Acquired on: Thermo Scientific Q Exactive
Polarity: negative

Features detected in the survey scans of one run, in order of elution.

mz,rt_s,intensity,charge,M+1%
178.859,86,7.3e4,-,-
154.934,86,7.1e4,-,-
397.052,86,6.6e4,-,-
469.220,86,6.3e4,-,-
319.140,86,5.0e4,-,-
468.216,86,4.9e4,-,-
152.047,86,4.3e4,-,-
168.832,87,3.6e5,-,-
197.718,87,2.7e5,-,-
192.049,87,1.7e5,-,-
194.956,87,1.2e5,-,-
208.934,87,9.0e4,-,-
347.153,87,8.3e4,-,-
210.931,87,8.3e4,-,-
177.860,87,7.2e4,-,-
369.068,87,7.2e4,-,-
170.829,87,7.1e4,-,-
162.773,87,5.8e4,-,-
316.971,87,5.6e4,-,-
127.874,87,4.7e4,-,-
144.075,87,4.0e4,-,-
159.905,87,3.2e5,1,19
330.919,87,1.7e5,1,28
138.890,87,1.4e5,-,-
130.957,87,1.1e5,-,-
428.186,87,9.2e4,-,-
152.937,87,8.7e4,-,-
258.921,87,7.0e4,-,-
451.038,87,6.4e4,-,-
276.931,87,6.0e4,-,-
154.881,87,4.9e4,-,-
130.996,88,3.5e5,-,-
71.013,88,1.9e5,-,-
144.870,88,1.9e5,-,-
227.023,88,1.2e5,-,-
276.978,88,8.5e4,-,-
162.906,88,6.4e4,-,-
319.056,88,6.1e4,-,-
317.059,88,5.3e4,-,-
197.118,88,4.3e4,-,-
195.722,89,1.4e5,-,-
150.887,89,1.3e5,-,-
545.068,89,1.1e5,-,-
248.973,89,9.3e4,-,-
152.884,89,1.2e5,-,-
864.575,89,5.0e4,-,-
177.845,89,4.2e4,-,-
169.017,90,7.5e4,-,-
148.864,90,5.6e4,-,-
239.033,90,4.3e4,-,-
99.009,90,1.1e5,-,-
254.938,90,9.4e4,-,-
144.992,90,4.3e4,-,-
88.040,91,3.8e4,-,-
166.833,91,1.5e5,-,-
194.906,91,9.0e4,-,-
139.023,91,6.0e4,-,-
105.960,91,4.6e4,-,-
169.050,91,3.9e4,-,-
335.171,91,3.3e4,-,-
132.886,92,1.4e5,-,-
149.061,92,4.7e4,-,-
246.008,93,2.0e5,-,-
188.035,93,1.4e5,-,-
168.914,93,1.2e5,-,-
329.922,93,5.1e4,-,-
406.167,93,2.5e5,1,24
816.531,93,7.5e4,-,-
140.994,93,7.1e4,-,-
84.951,93,6.9e4,-,-
126.936,93,4.8e4,-,-
132.946,93,4.5e4,-,-
180.030,93,4.2e4,-,-
146.867,94,1.9e5,-,-
124.040,94,4.0e4,-,-
241.073,94,3.8e4,-,-
99.020,94,3.2e4,-,-
182.046,94,4.9e4,-,-
163.076,95,7.4e4,-,-
110.899,95,4.3e4,-,-
177.860,95,3.6e4,-,-
199.954,96,6.0e4,-,-
250.027,96,4.1e4,-,-
515.287,96,3.2e4,-,-
252.941,96,2.1e5,-,-
234.931,96,5.1e4,-,-
193.108,96,3.5e4,-,-
140.963,97,2.8e5,-,-
126.905,97,1.3e5,-,-
242.961,99,4.2e4,-,-
242.176,99,3.2e4,-,-
86.025,99,4.1e4,-,-
197.958,100,1.3e5,-,-
141.071,100,1.5e5,-,-
141.030,100,3.6e4,-,-
212.970,101,5.1e4,-,-
197.898,102,5.1e4,-,-
307.112,102,3.7e4,-,-
231.077,103,1.2e5,-,-
129.006,103,6.9e4,-,-
278.938,103,4.3e4,-,-
179.842,109,3.6e4,-,-
259.816,110,2.1e5,-,-
221.842,110,5.9e4,-,-
87.973,110,5.6e4,-,-
116.004,110,4.9e4,-,-
253.827,110,4.7e4,-,-
89.970,110,4.4e4,-,-
258.819,110,3.7e4,-,-
256.822,110,3.6e4,-,-
219.845,110,9.1e4,-,-
181.135,110,6.1e4,-,-
459.327,111,1.6e5,1,33
106.041,111,1.3e5,-,-
215.051,111,1.0e5,-,-
136.017,111,8.1e4,-,-
105.046,111,3.4e4,-,-
186.104,111,3.3e5,1,11
519.347,111,5.3e4,1,35
118.001,111,3.5e4,-,-
195.976,112,1.1e5,-,-
164.984,112,9.9e4,-,-
193.979,112,8.7e4,-,-
199.964,112,5.3e4,-,-
142.925,112,5.2e4,-,-
144.970,112,4.9e4,-,-
206.942,112,4.4e4,-,-
403.264,112,3.5e4,-,-
86.025,112,3.5e4,-,-
118.918,113,1.9e5,-,-
142.973,113,1.5e5,-,-
140.976,113,1.5e5,-,-
200.961,113,9.9e4,-,-
82.030,113,8.1e4,-,-
218.031,113,5.5e4,-,-
197.973,113,5.3e4,-,-
161.936,113,5.1e4,-,-
219.027,113,5.0e4,-,-
163.988,113,4.9e4,-,-
204.942,113,4.8e4,-,-
346.260,113,3.3e4,-,-
297.153,113,3.1e5,-,-
299.202,113,2.5e5,1,21
301.217,113,1.6e5,-,-
113.061,113,1.5e5,-,-
159.939,113,1.1e5,-,-
339.200,113,5.5e4,-,-
140.994,114,3.7e5,1,17
126.905,114,2.9e5,-,-
281.249,114,2.5e5,-,-
399.179,114,2.4e5,-,-
176.961,114,2.4e5,-,-
139.998,114,1.9e5,-,-
353.137,114,1.9e5,-,-
173.968,114,1.5e5,-,-
415.174,114,1.5e5,-,-
413.195,114,1.5e5,-,-
411.179,114,1.3e5,-,-
397.164,114,1.2e5,-,-
457.221,114,1.1e5,-,-
473.216,114,1.1e5,-,-
455.205,114,1.1e5,-,-
196.011,114,1.1e5,-,-
411.158,114,1.0e5,-,-
469.221,114,1.0e5,-,-
236.096,114,9.0e4,-,-
369.132,114,8.6e4,-,-
439.210,114,8.4e4,-,-
295.264,114,8.2e4,-,-
94.965,114,7.7e4,-,-
104.021,114,7.6e4,-,-
363.203,114,5.1e4,-,-
269.249,114,4.8e4,-,-
207.994,114,4.1e4,-,-
177.092,114,4.0e4,-,-
139.076,114,3.9e4,-,-
602.346,115,3.5e5,1,31
205.035,115,3.4e5,-,-
241.073,115,3.4e5,-,-
313.100,115,3.3e5,-,-
271.228,115,3.3e5,-,-
221.155,115,3.3e5,-,-
297.244,115,3.2e5,1,18
167.837,115,3.1e5,-,-
341.137,115,2.9e5,-,-
265.075,115,2.8e5,-,-
339.145,115,2.7e5,-,-
578.302,115,2.6e5,1,30
480.309,115,2.6e5,-,-
199.170,115,2.5e5,-,-
273.134,115,2.5e5,-,-
213.150,115,2.5e5,-,-
269.212,115,2.5e5,-,-
578.346,115,2.4e5,-,-
129.019,115,2.3e5,-,-
123.057,115,2.1e5,-,-
357.169,115,2.1e5,-,-
333.092,115,2.0e5,-,-
355.153,115,2.0e5,-,-
331.176,115,1.7e5,-,-
333.192,115,1.7e5,-,-
554.302,115,1.7e5,-,-
105.017,115,1.7e5,-,-
365.246,115,1.7e5,-,-
192.049,115,1.7e5,-,-
452.278,115,1.5e5,-,-
333.156,115,1.4e5,-,-
599.320,115,1.4e5,-,-
315.145,115,1.2e5,-,-
375.203,115,1.2e5,-,-
269.140,115,1.2e5,-,-
347.171,115,1.2e5,-,-
512.269,115,1.2e5,-,-
840.575,115,1.1e5,1,47
391.198,115,1.1e5,-,-
365.182,115,1.1e5,-,-
580.362,115,1.1e5,-,-
351.166,115,1.0e5,-,-
816.531,115,1.0e5,-,-
236.033,115,9.6e4,-,-
619.289,115,9.6e4,-,-
402.359,115,9.2e4,-,-
381.192,115,9.1e4,-,-
299.259,115,9.1e4,-,-
313.239,115,8.7e4,-,-
405.213,115,8.7e4,-,-
287.150,115,8.7e4,-,-
229.144,115,8.6e4,-,-
173.118,115,8.3e4,-,-
301.166,115,8.3e4,-,-
303.145,115,8.1e4,-,-
427.174,115,7.9e4,-,-
361.187,115,7.8e4,-,-
365.118,115,7.6e4,-,-
257.140,115,7.6e4,-,-
289.129,115,7.5e4,-,-
329.160,115,7.3e4,-,-
345.192,115,7.2e4,-,-
500.278,115,7.0e4,-,-
299.150,115,6.9e4,-,-
137.072,115,6.8e4,-,-
373.187,115,6.8e4,-,-
135.012,115,6.5e4,-,-
239.129,115,6.1e4,-,-
275.150,115,6.0e4,-,-
241.217,115,5.8e4,-,-
245.139,115,5.2e4,-,-
393.278,115,5.0e4,-,-
253.217,115,4.6e4,-,-
153.092,115,4.5e4,-,-
187.134,115,4.4e4,-,-
558.333,115,3.4e5,1,29
319.176,115,3.3e5,1,15
95.025,115,3.0e5,-,-
259.119,115,2.9e5,-,-
317.161,115,2.6e5,-,-
356.104,115,2.4e5,-,-
215.092,115,2.1e5,-,-
187.098,115,2.0e5,-,-
159.030,115,1.5e5,-,-
172.098,115,1.5e5,-,-
163.077,115,1.2e5,-,-
184.098,115,1.1e5,-,-
277.129,115,1.1e5,-,-
229.108,115,1.1e5,-,-
147.066,115,1.0e5,-,-
307.140,115,9.7e4,-,-
264.008,115,9.6e4,-,-
201.113,115,9.5e4,-,-
335.171,115,9.2e4,-,-
243.124,115,9.1e4,-,-
275.114,115,9.0e4,-,-
129.092,115,8.2e4,-,-
556.317,115,7.7e4,-,-
410.201,115,7.4e4,-,-
133.992,115,7.1e4,-,-
217.108,115,6.8e4,-,-
227.129,115,6.8e4,-,-
319.140,115,6.4e4,-,-
231.087,115,6.3e4,-,-
291.145,115,6.1e4,-,-
245.103,115,5.5e4,-,-
377.218,115,5.2e4,-,-
247.119,115,3.5e4,-,-
305.161,116,3.1e5,-,-
98.967,116,2.7e5,-,-
166.835,116,2.5e5,-,-
307.112,116,9.5e4,-,-
79.957,116,5.3e4,-,-
333.138,116,4.8e4,-,-
160.843,116,3.7e4,-,-
164.838,116,2.1e5,-,-
168.832,116,9.0e4,-,-
166.835,117,2.1e5,-,-
122.037,117,8.9e4,-,-
185.072,117,6.3e4,-,-
131.014,117,4.0e4,-,-
192.067,118,2.4e5,-,-
201.802,118,2.2e5,-,-
193.815,118,1.0e5,-,-
171.831,118,7.7e4,-,-
174.861,118,5.0e4,-,-
152.884,118,4.8e4,-,-
156.001,118,4.2e4,-,-
166.027,118,3.9e4,-,-
229.062,118,3.7e4,-,-
135.895,118,2.6e5,-,-
201.025,118,2.5e5,1,13
153.869,118,2.4e5,-,-
155.866,118,1.5e5,-,-
180.859,118,7.9e4,-,-
232.081,118,6.3e4,-,-
165.041,118,5.9e4,-,-
223.020,118,5.5e4,-,-
179.038,119,6.1e4,-,-
234.976,119,5.4e4,-,-
175.965,119,4.0e4,-,-
140.963,119,1.5e5,-,-
267.054,119,6.1e4,-,-
132.946,119,4.8e4,-,-
177.860,119,4.8e4,-,-
156.866,119,4.5e4,-,-
146.966,119,4.2e4,-,-
182.930,120,2.7e5,1,13
209.949,120,5.8e4,-,-
159.905,120,5.5e4,-,-
238.913,120,3.2e4,-,-
167.837,121,2.3e5,-,-
218.006,121,3.8e4,-,-
203.023,121,3.3e4,-,-
216.981,121,2.6e5,1,7
141.070,121,1.4e5,-,-
140.964,121,1.0e5,-,-
121.944,121,3.2e4,-,-
125.899,122,1.7e5,-,-
138.860,122,3.9e4,-,-
161.842,123,4.3e4,-,-
125.900,123,2.4e5,-,-
127.897,123,8.4e4,-,-
178.859,123,5.3e4,-,-
175.965,124,3.3e4,-,-
90.019,124,7.4e4,-,-
168.914,124,5.6e4,-,-
194.956,124,4.8e4,-,-
140.964,126,8.8e4,-,-
141.071,126,7.8e4,-,-
179.054,126,4.6e4,-,-
163.988,130,4.6e4,-,-
146.028,131,3.6e4,-,-
140.964,133,5.4e4,-,-
110.899,134,5.3e4,-,-
166.018,135,1.3e5,-,-
170.911,135,3.8e4,-,-
144.870,141,1.1e5,-,-
108.902,141,8.2e4,-,-
118.001,141,7.7e4,-,-
237.003,141,4.8e4,-,-
116.004,142,1.1e5,-,-
183.999,142,5.2e4,-,-
198.934,142,4.6e4,-,-
235.006,142,3.2e4,-,-
74.940,143,2.3e5,-,-
330.481,143,2.2e5,-,-
328.484,143,2.0e5,-,-
224.007,143,6.3e4,-,-
200.931,143,5.7e4,-,-
332.478,143,5.1e4,-,-
169.007,143,4.9e4,-,-
299.985,143,4.8e4,-,-
171.004,143,4.7e4,-,-
302.928,143,4.4e4,-,-
461.991,143,3.7e4,-,-
148.864,143,3.5e4,-,-
329.483,144,2.5e5,-,-
199.970,144,1.5e5,-,-
108.920,144,1.3e5,-,-
301.983,144,1.2e5,-,-
356.983,144,1.1e5,-,-
327.486,144,1.0e5,-,-
354.986,144,1.0e5,-,-
462.989,144,9.8e4,-,-
355.984,144,9.6e4,-,-
303.980,144,9.0e4,-,-
250.976,144,8.4e4,-,-
246.982,144,7.6e4,-,-
357.981,144,6.1e4,-,-
222.010,144,5.2e4,-,-
499.656,144,4.3e4,-,-
305.977,144,4.1e4,-,-
498.324,144,3.7e4,-,-
248.979,144,1.3e5,-,-
106.923,144,1.3e5,-,-
242.961,144,9.2e4,-,-
127.944,144,8.0e4,-,-
460.992,144,7.3e4,-,-
100.040,144,5.8e4,-,-
409.986,144,4.6e4,1,38
241.965,144,4.5e4,-,-
110.917,144,4.3e4,-,-
498.990,144,3.7e4,-,-
